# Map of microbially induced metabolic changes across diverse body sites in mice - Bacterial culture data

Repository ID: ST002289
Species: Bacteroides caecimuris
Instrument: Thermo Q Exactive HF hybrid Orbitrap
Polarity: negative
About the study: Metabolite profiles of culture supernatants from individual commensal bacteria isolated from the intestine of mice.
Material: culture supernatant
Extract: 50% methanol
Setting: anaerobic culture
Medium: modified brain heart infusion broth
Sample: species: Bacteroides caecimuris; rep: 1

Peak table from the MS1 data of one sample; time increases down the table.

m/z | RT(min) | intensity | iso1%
117.367 | 1.71 | 2.5e4 | -
116.154 | 1.71 | 2.5e4 | -
117.893 | 1.71 | 2.1e4 | -
283.067 | 1.71 | 1.8e4 | -
306.852 | 1.71 | 1.8e4 | -
233.929 | 1.71 | 1.6e4 | -
61.988 | 1.72 | 6.4e4 | -
116.687 | 1.72 | 5.5e4 | 15
117.351 | 1.72 | 4.5e4 | 19
216.915 | 1.72 | 3.6e4 | -
83.930 | 1.72 | 2.5e4 | -
279.856 | 1.72 | 2.5e4 | -
116.672 | 1.72 | 2.3e4 | -
218.942 | 1.72 | 2.3e4 | -
88.988 | 1.72 | 2.1e4 | -
115.148 | 1.72 | 2.0e4 | -
118.934 | 1.72 | 1.9e4 | -
287.956 | 1.72 | 1.9e4 | -
118.246 | 1.72 | 1.6e4 | -
117.542 | 1.72 | 1.6e4 | -
116.687 | 1.72 | 1.4e4 | -
117.935 | 1.72 | 1.2e4 | -
117.918 | 1.73 | 4.0e4 | -
118.004 | 1.73 | 1.6e4 | -
101.914 | 1.73 | 1.5e4 | -
117.839 | 1.73 | 1.3e4 | -
117.358 | 1.74 | 6.4e4 | 12
116.514 | 1.74 | 2.6e4 | -
118.028 | 1.74 | 1.9e4 | -
116.326 | 1.74 | 1.7e4 | -
116.499 | 1.74 | 1.6e4 | -
235.045 | 1.74 | 1.0e5 | -
112.985 | 1.74 | 3.7e4 | -
116.715 | 1.74 | 3.7e4 | -
100.926 | 1.74 | 3.4e4 | -
117.924 | 1.74 | 2.2e4 | -
118.004 | 1.74 | 2.1e4 | -
108.996 | 1.74 | 1.8e4 | -
103.938 | 1.74 | 1.8e4 | -
116.525 | 1.74 | 1.7e4 | -
117.717 | 1.74 | 1.7e4 | -
115.810 | 1.74 | 1.6e4 | -
114.920 | 1.74 | 1.4e4 | -
118.030 | 1.74 | 1.3e4 | -
100.952 | 1.75 | 1.0e5 | -
73.041 | 1.75 | 7.1e4 | -
117.340 | 1.75 | 2.6e4 | -
116.515 | 1.75 | 2.4e4 | -
117.356 | 1.75 | 2.3e4 | 34
101.012 | 1.75 | 2.1e4 | -
117.542 | 1.75 | 1.7e4 | -
116.992 | 1.76 | 1.2e5 | 32
117.011 | 1.76 | 1.2e5 | -
116.972 | 1.76 | 6.8e4 | 12
116.681 | 1.76 | 6.2e4 | -
116.688 | 1.76 | 4.4e4 | -
345.092 | 1.76 | 4.3e4 | -
120.026 | 1.76 | 4.0e4 | -
117.351 | 1.76 | 3.7e4 | -
397.034 | 1.76 | 3.4e4 | -
116.672 | 1.76 | 2.9e4 | -
116.698 | 1.76 | 2.4e4 | -
290.889 | 1.76 | 2.1e4 | -
454.091 | 1.76 | 2.0e4 | -
259.031 | 1.76 | 1.8e4 | -
117.515 | 1.76 | 1.5e4 | -
117.358 | 1.77 | 6.0e4 | -
100.952 | 1.77 | 5.6e4 | -
116.714 | 1.77 | 4.8e4 | -
117.928 | 1.77 | 3.1e4 | -
117.893 | 1.77 | 1.6e4 | -
117.045 | 1.78 | 1.2e5 | -
117.919 | 1.78 | 3.3e4 | -
117.367 | 1.78 | 2.7e4 | -
144.890 | 1.78 | 2.2e4 | -
116.154 | 1.78 | 2.1e4 | -
144.955 | 1.78 | 2.0e4 | -
99.027 | 1.78 | 1.9e4 | -
100.914 | 1.79 | 8.4e4 | -
73.018 | 1.79 | 6.1e4 | -
98.990 | 1.79 | 1.9e4 | -
100.942 | 1.79 | 1.6e4 | -
117.920 | 1.80 | 1.8e4 | -
124.954 | 1.80 | 1.5e4 | -
73.041 | 1.81 | 5.4e4 | -
227.012 | 1.81 | 2.1e4 | -
117.352 | 1.81 | 2.0e4 | -
117.924 | 1.81 | 1.6e4 | -
115.151 | 1.81 | 1.4e4 | -
115.153 | 1.82 | 1.2e4 | -
116.992 | 1.83 | 9.7e4 | -
116.682 | 1.83 | 2.1e4 | -
116.035 | 1.83 | 2.0e4 | -
99.027 | 1.83 | 1.6e4 | -
290.980 | 1.83 | 1.6e4 | -
117.313 | 1.83 | 1.3e4 | -
528.252 | 1.83 | 1.3e4 | -
273.977 | 1.84 | 9.7e4 | -
116.681 | 1.84 | 7.1e4 | -
257.946 | 1.84 | 3.4e4 | -
216.884 | 1.84 | 1.7e4 | -
100.914 | 1.85 | 4.8e4 | -
198.933 | 1.85 | 3.5e4 | -
116.715 | 1.85 | 3.1e4 | -
117.029 | 1.86 | 1.2e5 | 9
117.012 | 1.86 | 1.0e5 | -
73.041 | 1.86 | 5.4e4 | -
112.985 | 1.86 | 3.6e4 | -
117.999 | 1.86 | 2.8e4 | -
296.966 | 1.87 | 7.4e4 | -
288.964 | 1.87 | 6.2e4 | -
298.964 | 1.87 | 3.9e4 | -
117.351 | 1.87 | 3.7e4 | -
279.008 | 1.87 | 3.3e4 | -
117.894 | 1.87 | 1.6e4 | -
117.924 | 1.87 | 1.5e4 | -
392.003 | 1.87 | 1.4e4 | -
117.314 | 1.87 | 1.3e4 | -
117.358 | 1.88 | 6.6e4 | -
274.977 | 1.88 | 1.6e4 | -
356.951 | 1.88 | 1.4e4 | -
116.525 | 1.88 | 1.3e4 | -
117.008 | 1.89 | 1.2e5 | -
116.992 | 1.89 | 1.1e5 | 33
226.829 | 1.89 | 2.0e4 | -
226.800 | 1.89 | 1.5e4 | -
118.004 | 1.89 | 1.4e4 | -
117.893 | 1.90 | 1.3e4 | -
112.985 | 1.91 | 3.5e4 | -
116.688 | 1.91 | 2.9e4 | -
117.011 | 1.92 | 1.2e5 | 8
226.071 | 1.92 | 4.1e4 | -
155.939 | 1.92 | 3.4e4 | -
109.933 | 1.92 | 2.5e4 | -
202.035 | 1.92 | 1.8e4 | -
116.515 | 1.92 | 1.6e4 | -
290.889 | 1.92 | 1.4e4 | -
100.927 | 1.92 | 1.3e4 | -
117.027 | 1.93 | 9.5e4 | -
100.952 | 1.93 | 6.1e4 | -
146.927 | 1.93 | 3.0e4 | -
100.925 | 1.93 | 2.0e4 | -
116.672 | 1.93 | 2.0e4 | -
114.934 | 1.93 | 1.9e4 | -
116.154 | 1.93 | 1.3e4 | -
117.045 | 1.94 | 6.9e4 | -
116.682 | 1.94 | 4.6e4 | -
117.358 | 1.94 | 4.4e4 | -
100.914 | 1.94 | 4.1e4 | -
85.999 | 1.94 | 3.6e4 | -
116.992 | 1.95 | 6.6e4 | -
215.037 | 1.95 | 2.3e4 | -
117.341 | 1.95 | 1.4e4 | -
166.053 | 1.96 | 3.2e4 | -
406.053 | 1.96 | 1.9e4 | -
226.801 | 1.96 | 1.8e4 | -
410.051 | 1.96 | 1.6e4 | -
117.351 | 1.96 | 1.4e4 | -
527.249 | 1.97 | 3.8e4 | -
199.941 | 1.97 | 2.2e4 | -
117.011 | 1.98 | 6.3e4 | -
136.862 | 1.98 | 2.5e4 | -
117.358 | 1.98 | 2.1e4 | -
277.975 | 1.98 | 1.7e4 | -
100.928 | 1.98 | 1.3e4 | -
116.996 | 2.00 | 7.2e4 | -
115.897 | 2.00 | 2.1e4 | -
117.043 | 2.01 | 1.1e5 | -
84.009 | 2.01 | 1.0e5 | -
279.856 | 2.01 | 6.2e4 | -
100.914 | 2.01 | 6.1e4 | -
134.864 | 2.02 | 7.1e4 | -
277.859 | 2.02 | 6.8e4 | -
117.008 | 2.02 | 3.5e4 | -
117.046 | 2.02 | 3.1e4 | -
61.988 | 2.02 | 2.5e4 | -
83.025 | 2.02 | 2.4e4 | -
281.853 | 2.02 | 1.9e4 | -
100.925 | 2.02 | 1.6e4 | -
116.681 | 2.02 | 1.5e4 | -
171.830 | 2.02 | 1.5e4 | -
318.058 | 2.02 | 1.5e4 | -
167.836 | 2.04 | 5.1e4 | -
185.006 | 2.04 | 5.0e4 | 8
115.897 | 2.04 | 2.6e4 | -
169.834 | 2.04 | 2.0e4 | -
100.926 | 2.04 | 1.9e4 | -
132.867 | 2.05 | 1.1e5 | -
169.833 | 2.05 | 4.8e4 | -
134.865 | 2.05 | 4.5e4 | -
117.046 | 2.05 | 2.3e4 | -
144.066 | 2.06 | 4.2e4 | -
146.927 | 2.06 | 3.1e4 | -
115.943 | 2.06 | 2.5e4 | -
116.995 | 2.07 | 1.2e5 | -
117.043 | 2.07 | 1.1e5 | -
100.914 | 2.07 | 6.0e4 | -
174.977 | 2.08 | 1.8e4 | -
100.926 | 2.08 | 1.4e4 | -
139.001 | 2.09 | 4.7e4 | -
144.891 | 2.09 | 1.9e4 | -
230.102 | 2.11 | 3.6e4 | 15
100.926 | 2.11 | 1.4e4 | -
212.055 | 2.12 | 3.2e4 | -
227.103 | 2.12 | 2.4e4 | 13
284.931 | 2.12 | 1.7e4 | -
117.042 | 2.14 | 1.0e5 | -
224.017 | 2.14 | 1.6e4 | -
100.952 | 2.15 | 5.6e4 | -
83.025 | 2.15 | 3.7e4 | -
115.943 | 2.15 | 2.9e4 | -
144.955 | 2.15 | 1.8e4 | -
244.027 | 2.16 | 1.6e4 | -
195.050 | 2.16 | 1.3e4 | -
192.066 | 2.17 | 2.7e4 | 11
190.050 | 2.21 | 2.3e4 | -
116.995 | 2.22 | 5.0e4 | -
117.928 | 2.22 | 2.3e4 | -
357.165 | 2.22 | 1.4e4 | 22
117.919 | 2.23 | 1.1e5 | -
259.042 | 2.24 | 3.3e4 | -
365.095 | 2.24 | 2.0e4 | -
119.059 | 2.24 | 1.3e4 | -
117.042 | 2.25 | 5.3e4 | -
100.952 | 2.25 | 4.4e4 | -
226.119 | 2.27 | 5.1e4 | 11
115.943 | 2.27 | 2.9e4 | -
275.993 | 2.27 | 2.7e4 | 13
171.831 | 2.27 | 2.0e4 | -
144.955 | 2.27 | 1.7e4 | -
261.058 | 2.27 | 1.5e4 | -
218.959 | 2.28 | 1.2e5 | 4
116.995 | 2.28 | 3.6e4 | -
239.076 | 2.28 | 2.3e4 | -
201.957 | 2.28 | 1.5e4 | -
215.001 | 2.28 | 1.3e4 | -
185.962 | 2.28 | 1.3e4 | -
187.021 | 2.29 | 4.3e4 | 8
173.962 | 2.29 | 2.4e4 | -
117.044 | 2.29 | 1.9e4 | -
116.995 | 2.30 | 3.3e4 | -
489.195 | 2.30 | 1.7e4 | 30
59.013 | 2.31 | 9.2e4 | -
117.042 | 2.31 | 4.1e4 | -
100.952 | 2.33 | 4.3e4 | -
101.024 | 2.33 | 2.8e4 | -
204.050 | 2.34 | 2.2e4 | -
473.163 | 2.34 | 1.5e4 | 24
105.960 | 2.35 | 1.2e5 | -
451.181 | 2.35 | 7.0e4 | 20
467.213 | 2.35 | 6.7e4 | 23
83.025 | 2.35 | 4.9e4 | -
325.012 | 2.35 | 4.4e4 | 12
293.074 | 2.35 | 3.5e4 | 12
345.129 | 2.35 | 3.0e4 | 19
115.897 | 2.35 | 2.8e4 | -
361.160 | 2.35 | 2.6e4 | -
259.074 | 2.35 | 2.1e4 | 14
483.244 | 2.35 | 1.9e4 | 19
341.043 | 2.35 | 1.6e4 | -
119.010 | 2.35 | 1.5e4 | -
367.110 | 2.35 | 1.5e4 | -
310.103 | 2.35 | 1.4e4 | -
309.105 | 2.35 | 1.3e4 | -
171.040 | 2.35 | 1.3e4 | -
452.213 | 2.35 | 1.2e4 | -
100.952 | 2.36 | 2.6e4 | -
141.019 | 2.36 | 2.1e4 | -
326.134 | 2.36 | 1.7e4 | -
226.084 | 2.36 | 1.4e4 | -
146.927 | 2.37 | 2.2e4 | -
100.926 | 2.37 | 1.5e4 | -
100.952 | 2.39 | 3.5e4 | -
100.914 | 2.40 | 3.8e4 | -
117.924 | 2.41 | 3.1e4 | -
115.943 | 2.41 | 2.5e4 | -
100.914 | 2.44 | 2.8e4 | -
115.897 | 2.44 | 2.4e4 | -
116.996 | 2.44 | 1.8e4 | -
231.043 | 2.44 | 1.6e4 | -
100.925 | 2.44 | 1.4e4 | -
83.025 | 2.45 | 5.3e4 | -
234.819 | 2.47 | 2.1e4 | -
100.926 | 2.47 | 1.5e4 | -
343.149 | 2.49 | 6.3e4 | 17
117.919 | 2.51 | 9.4e4 | -
127.039 | 2.52 | 1.4e4 | -
96.960 | 2.56 | 1.4e4 | -
202.108 | 2.59 | 6.0e4 | -
100.952 | 2.60 | 2.4e4 | -
100.926 | 2.61 | 1.6e4 | -
191.057 | 2.63 | 1.3e4 | -
100.926 | 2.64 | 1.6e4 | -
192.066 | 2.68 | 1.0e5 | 9
146.927 | 2.68 | 1.8e4 | -
88.040 | 2.69 | 7.7e4 | -
83.025 | 2.69 | 6.4e4 | -
115.897 | 2.69 | 2.1e4 | -
328.808 | 2.69 | 1.4e4 | -
57.975 | 2.73 | 1.8e4 | -
100.926 | 2.73 | 1.8e4 | -
112.040 | 2.75 | 2.9e4 | -
190.017 | 2.78 | 9.8e4 | 6
260.103 | 2.79 | 1.4e4 | 13
312.835 | 2.80 | 4.9e4 | 25
117.055 | 2.82 | 3.7e4 | -
100.926 | 2.82 | 1.5e4 | -
100.914 | 2.83 | 2.2e4 | -
115.897 | 2.83 | 1.9e4 | -
291.082 | 2.83 | 1.4e4 | -
83.025 | 2.84 | 5.8e4 | -
161.045 | 2.85 | 2.8e4 | -
198.022 | 2.87 | 2.7e4 | -
197.056 | 2.88 | 8.9e4 | -
116.035 | 2.88 | 3.2e4 | -
216.087 | 2.88 | 2.3e4 | 11
157.871 | 2.88 | 1.5e4 | -
176.038 | 2.89 | 9.0e4 | -
155.873 | 2.89 | 4.9e4 | -
313.048 | 2.89 | 2.4e4 | 16
221.949 | 2.89 | 2.1e4 | -
157.871 | 2.89 | 1.9e4 | -
178.880 | 2.89 | 1.6e4 | -
244.027 | 2.90 | 1.9e4 | -
153.868 | 2.90 | 1.7e4 | -
184.043 | 2.90 | 1.4e4 | -
83.025 | 2.94 | 6.0e4 | -
117.055 | 2.94 | 4.2e4 | -
116.035 | 2.94 | 4.0e4 | -
100.914 | 2.94 | 2.1e4 | -
259.074 | 2.95 | 1.2e5 | 12
224.802 | 2.95 | 4.6e4 | -
134.865 | 2.95 | 3.6e4 | -
157.871 | 2.95 | 2.1e4 | -
247.808 | 2.97 | 1.7e4 | -
146.927 | 2.97 | 1.5e4 | -
188.092 | 2.98 | 2.7e4 | 8
100.926 | 2.99 | 1.5e4 | -
146.927 | 3.03 | 1.5e4 | -
100.926 | 3.03 | 1.4e4 | -
188.056 | 3.04 | 6.2e4 | 8
244.075 | 3.04 | 3.4e4 | -
366.092 | 3.04 | 1.8e4 | 17
157.872 | 3.04 | 1.5e4 | -
231.043 | 3.06 | 1.9e4 | -
370.973 | 3.09 | 2.1e4 | 13
85.999 | 3.11 | 2.0e4 | -
115.897 | 3.11 | 1.8e4 | -
471.171 | 3.14 | 6.0e4 | 24
100.926 | 3.14 | 1.4e4 | -
146.927 | 3.16 | 1.5e4 | -
83.025 | 3.17 | 1.2e5 | -
84.990 | 3.17 | 3.6e4 | -
100.926 | 3.17 | 3.0e4 | -
139.944 | 3.18 | 6.7e4 | -
138.019 | 3.18 | 2.2e4 | -
160.061 | 3.18 | 1.5e4 | -
342.986 | 3.19 | 3.0e4 | -
334.100 | 3.19 | 2.3e4 | -
375.139 | 3.19 | 1.9e4 | -
84.990 | 3.22 | 7.9e4 | -
184.934 | 3.22 | 4.4e4 | 6
312.119 | 3.22 | 3.3e4 | 15
295.090 | 3.22 | 2.5e4 | -
151.996 | 3.22 | 1.8e4 | -
69.009 | 3.22 | 1.3e4 | -
124.001 | 3.23 | 5.3e4 | -
169.025 | 3.23 | 5.2e4 | -
100.926 | 3.23 | 3.6e4 | -
191.007 | 3.23 | 2.1e4 | -
136.051 | 3.23 | 1.5e4 | -
286.014 | 3.23 | 1.4e4 | -
68.014 | 3.24 | 8.8e4 | -
139.944 | 3.24 | 8.7e4 | -
135.894 | 3.24 | 8.7e4 | -
110.035 | 3.24 | 4.9e4 | -
214.107 | 3.24 | 4.2e4 | 12
311.048 | 3.24 | 4.1e4 | 13
132.900 | 3.24 | 3.7e4 | -
139.001 | 3.24 | 3.5e4 | -
137.891 | 3.24 | 2.3e4 | -
251.921 | 3.24 | 2.3e4 | -
224.017 | 3.24 | 1.3e4 | -
280.079 | 3.24 | 1.3e4 | -
361.087 | 3.25 | 5.8e4 | 14
89.040 | 3.25 | 4.2e4 | -
115.943 | 3.25 | 2.7e4 | -
181.939 | 3.25 | 2.2e4 | -
144.955 | 3.25 | 1.9e4 | -
173.925 | 3.25 | 1.8e4 | -
110.024 | 3.25 | 1.6e4 | -
125.024 | 3.25 | 1.5e4 | -
234.819 | 3.27 | 5.9e4 | -
312.835 | 3.27 | 5.4e4 | 24
244.847 | 3.27 | 4.9e4 | -
201.858 | 3.27 | 3.5e4 | -
128.928 | 3.27 | 2.7e4 | -
363.103 | 3.27 | 2.7e4 | -
442.911 | 3.27 | 1.8e4 | -
236.816 | 3.27 | 1.7e4 | -
